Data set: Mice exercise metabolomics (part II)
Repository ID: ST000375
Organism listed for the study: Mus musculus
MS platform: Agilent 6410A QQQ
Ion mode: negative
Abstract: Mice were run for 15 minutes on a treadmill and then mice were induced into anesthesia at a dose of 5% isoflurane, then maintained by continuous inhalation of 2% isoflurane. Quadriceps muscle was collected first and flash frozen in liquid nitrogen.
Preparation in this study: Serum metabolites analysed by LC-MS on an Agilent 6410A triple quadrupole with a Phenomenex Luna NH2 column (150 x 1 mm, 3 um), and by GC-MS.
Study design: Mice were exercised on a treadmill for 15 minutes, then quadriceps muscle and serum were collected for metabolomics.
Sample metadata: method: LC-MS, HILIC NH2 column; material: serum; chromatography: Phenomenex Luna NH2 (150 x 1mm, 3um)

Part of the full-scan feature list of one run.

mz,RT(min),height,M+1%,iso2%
325.019,19.32,7.7e2,-,-
256.241,19.34,7.5e2,-,-
174.958,19.35,2.2e3,-,-
149.973,19.35,2.0e3,-,-
199.812,19.35,1.1e3,-,-
461.279,19.35,1.0e3,-,-
382.901,19.35,9.6e2,-,-
419.926,19.35,8.1e2,-,-
418.924,19.35,7.1e2,-,-
227.949,19.37,2.2e3,-,-
324.935,19.37,1.7e3,-,-
478.886,19.37,1.2e3,-,-
176.050,19.37,1.1e3,-,-
361.043,19.37,7.6e2,-,-
208.077,19.39,8.3e2,-,-
477.262,19.40,8.3e2,-,-
59.017,19.40,8.2e2,-,-
285.105,19.42,1.1e3,-,-
332.921,19.42,9.3e2,-,-
470.261,19.42,7.0e2,-,-
196.906,19.45,1.8e3,-,-
260.923,19.45,8.9e2,-,-
160.846,19.47,2.1e3,-,-
297.824,19.47,1.5e3,-,-
249.041,19.47,1.3e3,-,-
285.101,19.47,8.9e2,-,-
176.047,19.49,1.1e3,-,-
299.822,19.49,1.1e3,-,-
261.057,19.49,1.0e3,-,-
272.887,19.50,1.8e3,-,-
299.826,19.50,9.8e2,-,-
184.987,19.52,1.5e3,-,-
449.292,19.52,9.3e2,-,-
177.046,19.52,7.9e2,-,-
248.974,19.54,1.9e3,-,-
171.140,19.54,1.1e3,-,-
323.933,19.54,9.1e2,-,-
504.003,19.55,1.7e3,-,-
311.909,19.55,1.2e3,-,-
501.268,19.55,9.6e2,-,-
352.861,19.55,8.5e2,-,-
373.972,19.55,7.1e2,-,-
129.095,19.55,6.8e2,-,-
534.809,19.55,6.7e2,-,-
158.928,19.55,6.7e2,-,-
483.981,19.57,1.2e3,-,-
259.921,19.59,1.3e3,-,-
143.111,19.59,1.1e3,-,-
635.359,19.59,9.4e2,-,-
211.935,19.59,9.1e2,-,-
209.940,19.60,1.6e3,-,-
173.963,19.60,1.3e3,-,-
116.031,19.60,6.8e2,-,-
705.993,19.60,6.7e2,-,-
134.896,19.62,1.1e3,-,-
350.858,19.62,6.9e2,-,-
162.840,19.64,1.7e3,-,-
212.931,19.65,7.7e2,-,-
274.881,19.67,9.9e2,-,-
503.279,19.69,1.8e3,35,-
331.924,19.69,7.5e2,-,-
297.825,19.70,1.5e3,-,-
370.873,19.70,6.9e2,-,-
176.050,19.72,1.0e3,-,-
259.822,19.72,6.6e2,-,-
335.905,19.74,1.4e3,-,-
199.808,19.74,1.4e3,-,-
477.267,19.74,1.0e3,-,-
338.900,19.74,9.8e2,-,-
276.933,19.74,8.5e2,-,-
285.104,19.74,7.0e2,-,-
339.036,19.74,6.9e2,-,-
199.174,19.75,6.7e2,-,-
209.069,19.77,8.5e2,-,-
290.910,19.80,1.3e3,-,-
219.848,19.80,9.9e2,-,-
268.906,19.82,9.7e2,-,-
397.868,19.82,9.4e2,-,-
505.278,19.82,7.9e2,-,-
195.816,19.84,2.1e3,-,-
335.908,19.84,1.4e3,-,-
331.920,19.84,7.5e2,-,-
294.894,19.84,6.9e2,-,-
257.821,19.85,1.5e3,-,-
176.051,19.85,9.7e2,-,-
171.143,19.85,8.2e2,-,-
256.244,19.85,7.6e2,-,-
156.949,19.85,7.4e2,-,-
249.044,19.89,1.2e3,-,-
338.904,19.89,1.1e3,-,-
261.062,19.90,9.0e2,-,-
487.285,19.92,2.2e3,-,-
209.937,19.92,2.0e3,-,-
330.925,19.94,2.0e3,-,-
248.979,19.94,1.8e3,-,-
297.829,19.94,1.4e3,-,-
134.899,19.94,1.1e3,-,-
208.076,19.94,7.2e2,-,-
365.897,19.94,7.0e2,-,-
173.960,19.95,1.7e3,-,-
444.249,19.97,1.0e3,-,-
157.127,19.99,1.5e3,-,-
198.962,19.99,1.3e3,-,-
116.966,19.99,7.4e2,-,-
176.047,20.00,1.2e3,-,-
257.825,20.02,1.4e3,-,-
274.884,20.02,1.2e3,-,-
197.044,20.04,1.6e3,-,-
433.299,20.04,1.2e3,-,-
285.106,20.04,8.9e2,-,-
162.843,20.05,2.0e3,-,-
360.975,20.05,1.5e3,-,-
489.281,20.05,1.4e3,-,-
378.997,20.05,9.0e2,-,-
283.266,20.07,1.5e3,-,-
199.807,20.07,1.4e3,-,-
366.992,20.07,1.1e3,-,-
340.002,20.07,1.0e3,-,-
221.845,20.07,1.0e3,-,-
155.951,20.07,9.0e2,-,-
156.955,20.07,7.3e2,-,-
295.000,20.09,8.4e2,-,-
344.006,20.09,8.2e2,-,-
256.242,20.09,7.8e2,-,-
335.903,20.10,1.5e3,-,-
115.079,20.12,1.0e3,-,-
366.892,20.14,1.8e3,-,-
329.924,20.15,7.4e2,-,-
257.927,20.17,1.4e3,-,-
352.864,20.17,7.8e2,-,-
850.130,20.19,8.9e2,-,-
299.824,20.22,1.2e3,-,-
440.872,20.22,1.0e3,-,-
257.821,20.24,1.5e3,-,-
196.907,20.25,1.4e3,-,-
311.911,20.25,1.3e3,-,-
143.111,20.25,8.7e2,-,-
505.282,20.25,7.4e2,-,-
156.947,20.25,7.4e2,-,-
235.184,20.25,6.7e2,-,-
211.933,20.27,6.6e2,-,-
283.267,20.29,1.7e3,-,-
249.039,20.29,1.3e3,-,-
475.844,20.29,7.5e2,-,-
59.017,20.30,7.0e2,-,-
198.958,20.32,1.2e3,-,-
272.886,20.34,1.9e3,26,-
193.060,20.34,7.8e2,-,-
434.040,20.34,7.2e2,-,-
474.846,20.35,2.0e3,-,-
414.548,20.35,1.4e3,38,-
850.074,20.35,1.3e3,35,73
846.074,20.35,1.1e3,-,-
519.997,20.35,9.5e2,-,-
426.024,20.35,9.4e2,-,-
378.991,20.35,9.4e2,-,-
456.834,20.35,8.6e2,-,-
395.869,20.35,7.5e2,-,-
476.844,20.35,6.8e2,-,-
832.084,20.37,2.1e3,-,-
134.050,20.37,1.4e3,-,-
534.812,20.37,1.1e3,51,47
728.154,20.37,7.0e2,-,-
472.532,20.37,6.9e2,-,-
433.541,20.39,1.7e3,-,-
665.043,20.39,1.5e3,27,-
294.998,20.39,8.2e2,-,-
776.076,20.40,1.8e3,-,-
197.042,20.40,1.3e3,-,-
414.873,20.40,8.9e2,-,-
141.020,20.40,7.5e2,-,-
372.971,20.42,1.3e3,-,-
370.869,20.42,9.1e2,-,-
195.035,20.42,8.3e2,-,-
171.140,20.44,8.4e2,-,-
256.242,20.45,8.4e2,-,-
208.075,20.45,7.0e2,-,-
249.040,20.49,1.7e3,-,-
257.928,20.50,1.8e3,-,-
366.893,20.50,1.4e3,-,-
501.269,20.50,8.3e2,-,-
116.964,20.50,7.0e2,-,-
335.908,20.52,1.4e3,-,-
477.264,20.52,1.0e3,-,-
261.063,20.52,1.0e3,-,-
370.874,20.52,7.1e2,-,-
329.924,20.54,7.4e2,-,-
257.824,20.55,1.4e3,-,-
211.935,20.55,7.9e2,-,-
518.852,20.55,7.6e2,-,-
160.845,20.57,2.0e3,-,-
488.282,20.57,7.3e2,-,-
272.886,20.59,1.6e3,-,-
255.827,20.59,1.3e3,-,-
199.811,20.60,9.8e2,-,-
193.059,20.60,8.8e2,-,-
766.108,20.64,1.2e3,-,-
155.949,20.64,1.0e3,-,-
156.948,20.64,7.5e2,-,-
967.998,20.64,7.2e2,-,-
